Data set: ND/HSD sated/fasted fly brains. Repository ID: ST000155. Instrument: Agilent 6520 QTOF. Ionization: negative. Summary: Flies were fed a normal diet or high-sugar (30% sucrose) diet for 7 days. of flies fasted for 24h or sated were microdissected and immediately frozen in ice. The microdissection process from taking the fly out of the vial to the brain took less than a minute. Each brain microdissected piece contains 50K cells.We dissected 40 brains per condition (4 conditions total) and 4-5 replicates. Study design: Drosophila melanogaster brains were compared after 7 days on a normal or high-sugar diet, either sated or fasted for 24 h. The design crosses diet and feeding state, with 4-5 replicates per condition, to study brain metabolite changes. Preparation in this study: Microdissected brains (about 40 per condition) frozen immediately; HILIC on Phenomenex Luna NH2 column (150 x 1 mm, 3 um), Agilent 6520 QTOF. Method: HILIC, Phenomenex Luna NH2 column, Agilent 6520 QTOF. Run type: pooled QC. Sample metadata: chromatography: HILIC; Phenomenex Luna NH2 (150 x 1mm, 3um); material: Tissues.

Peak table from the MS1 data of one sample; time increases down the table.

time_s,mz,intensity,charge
106,828.573,1.1e3,1
106,721.472,9.7e2,-
106,657.460,9.4e2,-
106,645.120,8.4e2,-
106,805.573,7.6e2,-
106,399.248,7.4e2,-
106,669.163,7.3e2,-
107,764.534,2.3e3,-
107,370.260,1.8e3,-
107,447.178,1.3e3,-
107,762.525,1.2e3,-
107,673.470,1.1e3,-
107,700.492,9.9e2,-
107,723.487,8.9e2,-
107,813.546,8.1e2,-
107,672.463,6.9e2,-
107,796.555,6.8e2,-
108,766.525,1.6e3,1
108,235.180,8.5e2,-
108,724.499,7.8e2,-
108,669.454,7.4e2,-
109,578.343,1.7e3,1
109,693.451,1.5e3,1
109,582.349,1.4e3,-
109,556.324,1.0e3,-
110,176.044,1.6e3,-
110,554.326,1.4e3,-
110,719.467,1.0e3,-
110,177.040,8.2e2,-
110,675.469,7.8e2,1
110,853.534,6.9e2,-
111,122.967,1.7e3,-
111,232.923,1.5e3,-
111,552.325,1.0e3,1
111,854.554,8.2e2,1
112,141.016,2.4e3,-
112,698.488,1.6e3,-
112,143.109,1.1e3,-
112,391.203,9.4e2,-
112,674.268,7.6e2,-
112,813.538,7.4e2,-
112,682.298,6.9e2,-
113,253.036,1.9e3,-
113,686.487,1.5e3,-
113,431.143,1.5e3,-
113,795.553,1.4e3,-
113,193.046,1.3e3,-
113,824.522,1.2e3,-
113,720.484,1.0e3,-
113,546.455,9.7e2,-
113,826.532,9.6e2,1
113,721.478,9.5e2,-
113,823.583,9.4e2,-
113,754.563,9.2e2,-
113,828.560,7.2e2,-
113,810.533,7.1e2,-
113,796.543,7.0e2,-
113,770.567,6.8e2,-
114,702.540,2.2e3,1
114,138.941,1.6e3,-
114,631.484,1.4e3,-
114,385.177,1.1e3,-
114,685.525,9.9e2,-
114,209.067,7.2e2,-
115,596.333,1.4e3,-
115,597.506,1.4e3,-
115,679.317,1.3e3,1
115,657.494,1.3e3,1
115,232.919,1.2e3,-
115,204.913,1.1e3,-
115,443.249,8.7e2,-
115,824.540,8.3e2,-
115,165.031,7.2e2,-
116,298.264,1.1e3,-
116,254.960,9.2e2,-
117,134.972,1.2e3,-
118,652.600,1.6e3,-
118,585.515,9.8e2,-
118,459.323,9.6e2,-
119,254.957,9.8e2,-
120,626.557,2.1e3,-
120,723.495,1.4e3,-
120,524.278,1.3e3,1
120,567.537,1.2e3,-
120,284.272,1.0e3,-
120,754.552,1.0e3,-
120,578.336,8.1e2,-
120,321.216,7.4e2,-
121,277.225,1.9e3,-
121,364.224,1.1e3,-
121,210.915,8.9e2,-
121,247.050,8.6e2,-
121,616.514,8.5e2,-
121,653.581,8.3e2,-
121,361.200,6.7e2,-
122,630.554,2.1e3,-
122,474.223,2.0e3,-
122,711.307,1.9e3,-
122,227.203,1.9e3,-
122,411.272,1.5e3,-
122,849.604,1.3e3,-
122,239.065,1.3e3,-
122,852.541,9.7e2,-
122,654.579,8.2e2,-
123,340.234,2.4e3,-
123,188.938,1.7e3,-
123,538.517,1.7e3,-
123,508.477,1.5e3,1
123,171.134,1.1e3,-
123,342.248,1.1e3,-
123,696.455,1.0e3,-
123,301.165,7.8e2,-
123,734.405,7.8e2,-
123,409.211,7.7e2,-
123,597.338,7.5e2,-
124,396.347,1.5e3,-
124,585.512,1.3e3,-
124,534.489,1.2e3,-
124,566.349,1.0e3,-
124,804.568,1.0e3,-
124,115.075,8.6e2,-
124,731.558,8.2e2,-
124,360.194,7.6e2,-
124,268.112,7.2e2,-
125,277.228,1.8e3,-
125,562.516,1.5e3,-
125,405.175,1.5e3,-
125,834.588,1.1e3,-
125,373.277,9.7e2,-
125,364.359,9.5e2,-
125,757.560,8.8e2,-
125,529.460,8.6e2,-
125,580.533,8.5e2,-
125,813.546,8.0e2,-
125,210.991,7.0e2,-
126,695.458,1.9e3,-
126,324.233,1.5e3,-
126,577.556,9.6e2,-
126,712.310,6.7e2,-
127,598.508,2.2e3,-
127,700.501,1.8e3,1
127,604.524,1.5e3,-
127,223.028,1.5e3,-
127,309.297,1.0e3,-
127,279.119,1.0e3,-
127,507.487,9.3e2,-
127,248.976,9.3e2,-
127,549.535,9.0e2,-
127,395.220,8.8e2,-
127,854.558,8.6e2,-
127,691.458,8.0e2,-
127,856.569,7.8e2,-
127,578.344,7.7e2,-
127,225.186,7.3e2,-
127,540.272,7.1e2,-
127,439.321,6.8e2,-
128,758.566,1.5e3,1
128,302.285,1.4e3,-
128,795.565,1.3e3,-
128,725.510,1.3e3,-
128,284.276,1.2e3,-
128,543.460,1.2e3,-
128,342.256,1.1e3,-
128,247.044,1.0e3,-
128,363.226,9.6e2,-
128,334.309,9.5e2,-
128,337.214,9.4e2,-
128,828.582,7.1e2,-
129,227.200,2.3e3,-
129,812.544,1.8e3,-
129,673.479,1.6e3,-
129,671.462,1.5e3,1
129,570.469,1.5e3,-
129,546.457,1.3e3,-
129,545.457,1.1e3,-
129,352.244,1.1e3,-
129,368.316,1.0e3,-
129,613.539,1.0e3,-
129,784.575,9.9e2,-
129,586.506,9.0e2,-
129,223.081,8.8e2,-
129,539.525,6.8e2,-
129,878.565,6.8e2,-
130,544.454,1.8e3,-
130,350.302,1.7e3,-
130,255.088,1.4e3,-
130,388.274,1.4e3,-
130,251.115,1.1e3,-
130,806.570,1.0e3,-
130,858.584,9.3e2,-
130,631.546,9.3e2,-
130,256.237,8.9e2,-
130,233.047,8.8e2,-
130,618.521,8.8e2,-
130,315.270,8.6e2,-
130,401.276,7.8e2,-
130,416.303,7.6e2,-
130,371.262,7.1e2,-
131,697.478,2.4e3,-
131,330.223,2.1e3,1
